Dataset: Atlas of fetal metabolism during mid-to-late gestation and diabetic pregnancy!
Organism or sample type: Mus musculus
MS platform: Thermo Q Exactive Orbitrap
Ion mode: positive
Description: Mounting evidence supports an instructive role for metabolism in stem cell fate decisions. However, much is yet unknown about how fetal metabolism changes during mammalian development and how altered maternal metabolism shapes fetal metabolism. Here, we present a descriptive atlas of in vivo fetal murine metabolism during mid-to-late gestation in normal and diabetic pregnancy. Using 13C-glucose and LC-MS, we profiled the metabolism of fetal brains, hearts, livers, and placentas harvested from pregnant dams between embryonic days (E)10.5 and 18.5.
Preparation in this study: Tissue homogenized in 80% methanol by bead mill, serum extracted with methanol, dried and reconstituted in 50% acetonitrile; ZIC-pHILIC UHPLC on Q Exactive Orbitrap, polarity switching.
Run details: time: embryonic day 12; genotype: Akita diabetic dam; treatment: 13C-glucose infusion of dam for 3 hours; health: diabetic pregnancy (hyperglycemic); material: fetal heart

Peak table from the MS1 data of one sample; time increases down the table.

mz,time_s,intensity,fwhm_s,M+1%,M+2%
282.110,129,1.7e5,28,-,-
197.093,129,1.6e5,28,-,-
124.087,129,1.6e5,30,-,-
562.186,129,1.5e5,25,-,-
174.055,129,7.4e4,34,-,-
175.096,129,6.0e4,18,-,-
781.554,129,5.9e4,28,-,-
173.128,132,2.0e5,34,-,-
156.102,132,1.8e5,50,-,-
179.081,132,1.7e5,24,-,-
175.086,132,1.4e5,28,-,-
172.096,132,1.4e5,61,-,-
346.118,132,1.2e5,28,-,-
157.086,132,6.8e4,62,-,-
162.112,135,1.2e5,34,-,-
695.227,135,7.7e4,34,-,-
227.127,135,4.8e4,18,-,-
296.098,138,1.8e5,34,-,-
100.076,138,1.2e5,28,-,-
171.120,138,6.3e4,44,-,-
233.149,138,4.8e4,41,-,-
189.131,141,8.7e4,53,-,-
132.102,141,8.4e4,41,-,-
343.314,141,4.4e4,25,-,-
223.117,145,2.0e5,44,-,-
218.175,145,1.7e5,41,-,-
134.060,145,1.5e5,34,-,-
240.143,145,1.5e5,47,-,-
234.133,145,1.1e5,72,-,-
535.224,145,8.4e4,25,-,-
136.021,145,6.0e4,88,-,-
142.086,145,5.9e4,130,-,-
432.357,145,5.6e4,22,-,-
106.065,148,8.3e4,34,-,-
185.098,148,5.6e4,35,-,-
146.060,148,4.2e4,19,-,-
272.294,151,1.9e5,56,22,-
404.326,151,8.5e4,13,-,-
159.113,151,8.1e4,63,-,-
124.052,151,3.9e4,22,-,-
332.330,154,7.6e4,41,-,-
161.092,154,6.6e4,35,-,-
170.092,154,5.8e4,44,-,-
123.070,154,5.5e4,25,-,-
402.357,154,3.6e4,38,-,-
192.069,157,1.6e5,50,-,-
423.182,157,7.6e4,133,-,-
120.066,157,7.1e4,41,-,-
176.128,157,6.2e4,35,-,-
210.133,157,6.0e4,38,-,-
188.092,157,5.6e4,66,-,-
123.019,157,3.5e4,22,-,-
285.334,157,3.4e4,35,-,-
198.112,157,3.3e4,76,-,-
501.179,157,3.0e4,25,-,-
244.997,157,2.8e4,44,-,-
209.102,157,2.7e4,41,-,-
167.092,157,2.7e4,25,-,-
262.023,160,1.3e5,44,-,-
97.040,160,1.2e5,22,-,-
194.092,160,7.1e4,28,-,-
112.076,160,6.1e4,35,-,-
154.050,160,4.8e4,31,-,-
314.180,160,4.2e4,44,-,-
214.107,160,2.6e4,38,-,-
166.107,164,7.1e4,50,-,-
148.097,164,3.3e4,41,-,-
212.075,164,3.2e4,41,-,-
862.291,164,3.0e4,28,-,-
284.330,167,1.4e5,47,-,-
139.050,167,1.2e5,47,-,-
250.093,167,1.0e5,35,-,-
146.980,167,1.0e5,139,-,-
204.069,167,7.9e4,53,-,-
212.084,167,7.5e4,22,-,-
380.086,167,7.4e4,53,-,-
138.055,167,7.4e4,60,-,-
252.108,167,4.3e4,32,-,-
149.081,167,3.0e4,35,-,-
146.027,167,2.9e4,41,-,-
191.110,167,2.8e4,121,-,-
143.081,167,2.5e4,57,-,-
142.061,167,2.3e4,16,-,-
209.092,170,1.5e5,57,-,-
210.079,170,1.4e5,47,-,-
176.091,170,6.8e4,66,-,-
193.094,170,6.3e4,118,-,-
196.118,170,2.5e4,48,-,-
319.135,170,2.5e4,25,-,-
151.112,170,2.3e4,102,-,-
232.192,170,2.1e4,44,-,-
124.039,173,1.5e5,48,-,-
174.112,173,1.2e5,70,-,-
304.299,173,9.6e4,48,25,-
189.123,173,7.2e4,72,-,-
219.134,173,5.2e4,51,-,-
286.102,173,3.5e4,38,-,-
211.144,173,2.7e4,51,-,-
267.083,173,2.6e4,47,-,-
113.060,173,2.2e4,82,-,-
216.066,173,2.2e4,51,-,-
620.715,173,2.2e4,44,89,-
162.149,176,1.6e5,32,-,-
250.050,176,1.5e5,101,-,-
168.065,176,1.2e5,38,-,-
240.101,176,1.1e5,44,-,-
118.123,176,8.0e4,41,-,-
256.299,176,6.1e4,44,-,-
212.176,176,5.8e4,38,-,-
209.069,176,2.1e4,35,-,-
144.982,179,2.2e5,143,-,-
309.325,179,1.8e5,51,25,-
140.034,179,1.7e5,35,-,-
168.102,179,1.1e5,48,-,-
212.012,179,6.4e4,13,-,-
212.116,179,3.6e4,54,-,-
256.058,179,2.9e4,60,-,-
378.070,179,2.7e4,44,-,-
269.160,179,2.6e4,44,-,-
260.160,179,2.5e4,41,-,-
212.071,179,2.2e4,35,-,-
122.024,179,2.2e4,22,-,-
170.081,182,1.5e5,54,-,-
212.060,182,1.0e5,38,-,-
148.133,182,8.3e4,45,-,-
116.071,182,7.4e4,92,-,-
220.081,182,7.3e4,22,-,-
219.018,182,5.3e4,44,-,-
271.143,182,3.4e4,63,-,-
230.102,182,1.9e4,29,-,-
154.061,182,1.7e4,22,-,-
283.103,186,4.9e4,41,-,-
206.081,186,4.5e4,32,-,-
221.114,186,3.6e4,70,-,-
236.102,186,2.4e4,51,-,-
245.058,186,1.9e4,35,-,-
462.149,186,1.8e4,26,-,-
157.122,186,1.5e4,19,-,-
134.081,189,1.9e5,32,-,-
186.112,189,1.1e5,57,-,-
261.028,189,6.1e4,57,-,-
164.091,189,4.7e4,44,-,-
220.206,189,4.3e4,51,-,-
316.161,189,3.6e4,86,-,-
151.061,189,3.2e4,41,-,-
230.084,189,2.5e4,35,-,-
279.166,189,2.4e4,35,-,-
243.083,189,2.2e4,38,-,-
220.095,189,1.8e4,32,-,-
208.118,189,1.8e4,32,-,-
186.123,189,1.7e4,86,-,-
100.112,189,1.6e4,70,-,-
184.096,192,7.4e4,57,-,-
312.129,192,2.4e4,41,-,-
221.102,192,2.3e4,35,-,-
304.247,192,2.0e4,117,-,-
213.159,192,1.7e4,44,-,-
248.112,192,1.3e4,35,-,-
246.114,195,3.9e4,54,-,-
165.086,195,3.8e4,48,-,-
203.091,195,3.3e4,41,-,-
231.143,195,1.9e4,89,-,-
206.066,195,1.9e4,130,-,-
146.165,195,1.8e4,22,-,-
264.081,195,1.7e4,25,-,-
295.310,195,1.6e4,16,-,-
140.070,195,1.6e4,38,-,-
178.035,195,1.5e4,70,-,-
262.143,195,1.2e4,54,-,-
202.107,198,1.9e5,63,10,-
134.027,198,1.8e5,44,-,-
220.113,198,1.8e5,41,-,-
453.186,198,1.4e5,48,18,-
220.106,198,7.7e4,54,-,-
445.164,198,4.8e4,82,-,-
245.112,198,4.4e4,41,-,-
113.035,198,3.3e4,41,-,-
220.074,198,2.7e4,38,-,-
715.218,198,2.6e4,105,-,-
329.004,198,2.6e4,102,-,-
232.117,198,2.6e4,73,-,-
268.152,198,2.5e4,25,-,-
231.076,198,1.7e4,44,-,-
217.082,198,1.6e4,35,-,-
193.002,198,1.4e4,25,-,-
479.191,202,1.8e5,38,23,-
323.180,202,1.8e5,51,15,-
258.073,202,7.2e4,51,-,-
212.105,202,7.1e4,48,-,-
464.205,202,6.1e4,67,-,-
269.100,202,5.8e4,38,-,-
238.093,202,5.5e4,38,-,-
273.120,202,5.0e4,41,-,-
180.102,202,3.5e4,63,-,-
238.128,202,3.3e4,44,-,-
272.117,202,2.8e4,38,-,-
98.023,202,2.1e4,35,-,-
281.294,205,1.8e5,51,19,-
220.083,205,9.4e4,41,-,-
461.209,205,7.9e4,41,21,-
271.113,205,6.4e4,41,-,-
220.129,205,6.1e4,44,-,-
212.138,205,4.1e4,60,-,-
336.137,205,3.5e4,70,-,-
182.056,205,3.3e4,44,-,-
220.163,205,3.3e4,28,-,-
220.132,205,3.1e4,57,-,-
268.057,205,2.9e4,32,-,-
173.092,205,2.0e4,70,-,-
332.185,205,1.8e4,105,-,-
135.075,205,1.7e4,32,-,-
143.070,205,1.6e4,54,-,-
446.194,205,1.5e4,35,-,-
258.108,208,1.0e5,41,-,-
390.222,208,5.7e4,57,-,-
220.202,208,4.6e4,16,-,-
203.102,208,4.0e4,89,-,-
178.053,208,2.6e4,47,-,-
280.162,208,2.1e4,60,-,-
245.095,208,1.9e4,22,-,-
196.097,208,1.7e4,79,-,-
227.102,208,1.6e4,73,-,-
685.244,208,1.6e4,48,-,-
212.128,211,1.2e5,35,-,-
276.180,211,1.1e5,86,19,-
220.153,211,8.8e4,44,-,-
147.075,211,5.8e4,51,-,-
90.055,211,4.0e4,51,-,-
127.015,211,3.4e4,41,-,-
220.103,211,2.9e4,48,-,-
342.201,211,2.7e4,102,-,-
175.107,211,2.4e4,67,-,-
242.112,211,2.3e4,47,-,-
220.100,211,1.8e4,41,-,-
235.117,211,1.6e4,48,-,-
268.092,211,1.6e4,25,-,-
173.136,211,1.3e4,22,-,-
191.048,211,1.2e4,22,-,-
114.055,214,1.1e5,25,-,-
220.109,214,7.0e4,57,-,-
136.078,214,5.6e4,41,-,-
136.042,214,2.4e4,22,-,-
164.083,214,2.4e4,35,-,-
129.066,214,1.6e4,67,-,-
213.052,217,7.0e4,38,-,-
192.086,217,5.7e4,44,-,-
220.156,217,5.1e4,38,-,-
355.171,217,5.0e4,22,-,-
196.063,217,4.4e4,51,-,-
136.067,217,3.9e4,22,-,-
212.015,217,3.7e4,73,-,-
245.149,217,3.3e4,111,-,-
334.158,217,1.7e4,41,-,-
99.056,217,1.6e4,28,-,-
324.091,217,1.6e4,25,-,-
137.059,221,1.1e5,32,-,-
212.012,221,7.2e4,99,-,-
347.148,221,6.3e4,32,-,-
796.238,221,4.6e4,61,59,-
487.167,221,3.6e4,41,-,-
328.138,221,3.5e4,57,-,-
182.102,221,3.4e4,54,-,-
367.095,221,2.9e4,63,-,-
171.076,221,2.3e4,67,-,-
186.076,221,2.3e4,79,-,-
177.054,221,2.0e4,13,-,-
195.096,221,1.8e4,35,-,-
296.089,221,1.7e4,51,-,-
300.120,224,1.5e5,54,-,-
200.164,224,7.8e4,19,-,-
128.071,224,4.5e4,136,-,-
218.102,224,3.6e4,44,-,-
168.032,224,3.5e4,35,-,-
185.057,224,3.4e4,35,-,-
136.104,224,2.9e4,22,-,-
333.175,224,2.6e4,29,-,-
246.144,224,2.2e4,54,-,-
236.112,224,2.0e4,102,-,-
253.093,224,1.9e4,16,-,-
220.190,224,1.8e4,51,-,-
250.128,224,1.8e4,38,-,-
208.064,224,1.6e4,45,-,-
217.179,224,1.4e4,25,-,-
183.041,224,1.2e4,16,-,-
276.126,227,3.7e4,48,-,-
255.144,227,2.9e4,48,-,-
189.087,227,2.1e4,41,-,-
196.080,227,2.0e4,114,-,-
114.034,227,1.5e4,32,-,-
189.148,227,1.5e4,57,-,-
212.090,230,2.1e5,48,-,-
271.274,230,1.6e5,29,-,-
212.061,230,1.2e5,61,-,-
79.692,230,8.8e4,22,-,-
325.153,230,6.8e4,29,-,-
141.066,230,5.1e4,48,-,-
248.169,230,4.7e4,193,-,-
115.087,230,4.5e4,16,-,-
228.268,230,3.8e4,54,-,-
136.067,230,3.3e4,29,-,-
115.063,230,3.0e4,32,-,-
212.075,230,2.8e4,58,-,-
365.206,230,2.7e4,111,-,-
212.111,230,2.6e4,83,-,-
293.258,230,2.1e4,16,-,-
462.189,230,2.0e4,73,-,-
169.133,230,2.0e4,86,-,-
317.153,230,1.1e4,22,-,-
229.154,233,1.8e5,51,13,-
166.072,233,1.7e5,38,9,10
385.196,233,7.0e4,25,-,-
166.078,233,6.2e4,22,-,-
111.055,233,5.9e4,102,-,-
237.086,233,5.6e4,22,-,-
136.080,233,3.9e4,29,-,-
361.138,233,2.9e4,48,-,-
156.065,233,1.6e4,44,-,-
152.056,233,1.5e4,19,-,-
235.169,233,1.4e4,26,-,-
166.063,236,1.4e5,26,-,-
166.107,236,1.2e5,19,-,-
166.143,236,1.1e5,19,-,-
212.126,236,1.0e5,38,-,-
166.093,236,1.0e5,26,-,-
404.217,236,7.8e4,26,32,-
166.028,236,7.5e4,35,-,-
447.357,236,4.5e4,16,-,-
166.096,236,4.4e4,26,-,-
118.065,236,4.2e4,19,-,-
103.054,236,4.0e4,22,-,-
114.079,236,2.3e4,29,-,-
253.263,236,2.2e4,41,-,-
215.102,236,2.1e4,102,-,-
117.066,236,1.9e4,32,-,-
181.052,236,1.9e4,29,-,-
384.067,236,1.9e4,26,-,-
246.097,236,1.9e4,38,-,-
144.081,236,1.8e4,19,-,-
91.054,236,1.6e4,16,-,-
383.203,236,1.5e4,60,-,-
114.055,239,1.6e5,42,9,-
294.154,239,1.5e5,32,29,17
226.082,239,1.5e5,38,11,-
332.169,239,1.3e5,19,-,-
148.133,239,7.1e4,22,-,-
300.174,239,6.7e4,25,-,-
216.123,239,5.9e4,23,-,-
781.253,239,5.5e4,29,46,-
167.083,239,4.7e4,22,-,-
199.156,239,4.6e4,26,-,-
149.059,239,4.5e4,22,-,-
149.081,239,3.8e4,38,-,-
190.086,239,3.2e4,22,-,-
207.113,239,3.1e4,22,-,-
331.164,239,3.0e4,13,-,-
152.037,239,2.9e4,35,-,-
336.191,239,2.9e4,38,-,-
131.049,239,2.8e4,22,-,-
210.050,239,2.4e4,19,-,-
394.188,239,2.1e4,82,-,-
276.143,239,2.0e4,26,-,-
526.217,239,1.9e4,19,-,-
143.118,239,1.5e4,29,-,-
228.232,243,9.9e4,48,-,-
425.148,243,8.3e4,51,-,-
298.114,243,8.3e4,38,-,-
166.061,243,5.5e4,29,-,-
150.076,243,5.5e4,35,-,-
324.128,243,4.8e4,38,-,-
776.258,243,4.1e4,57,-,-
472.180,243,3.0e4,16,-,-
401.247,243,2.7e4,199,-,-
166.115,243,2.7e4,19,-,-
387.632,243,2.5e4,45,-,-
126.066,243,2.5e4,67,-,-
254.123,243,2.5e4,35,-,-
716.202,243,2.4e4,51,-,-
366.111,243,2.3e4,70,-,-
177.054,243,1.8e4,26,-,-
189.073,246,1.5e5,32,-,-
573.172,246,6.5e4,38,27,-
302.159,246,2.5e4,19,-,-
283.274,246,2.5e4,45,-,-
212.135,246,2.5e4,22,-,-
241.128,246,1.9e4,29,-,-
319.139,246,1.9e4,26,-,-
267.133,246,1.7e4,51,-,-
160.097,249,1.3e5,121,15,-
164.037,249,1.1e5,38,-,-
158.081,249,7.0e4,152,-,-
252.124,249,5.4e4,26,-,-
101.060,249,5.1e4,29,-,-
180.069,249,5.1e4,22,-,-
258.080,249,4.6e4,29,-,-
139.098,249,4.1e4,16,-,-
200.128,249,4.1e4,60,-,-
446.218,249,2.8e4,13,-,-
255.134,249,2.6e4,19,-,-
795.269,249,2.5e4,67,75,-
270.154,249,2.4e4,22,-,-
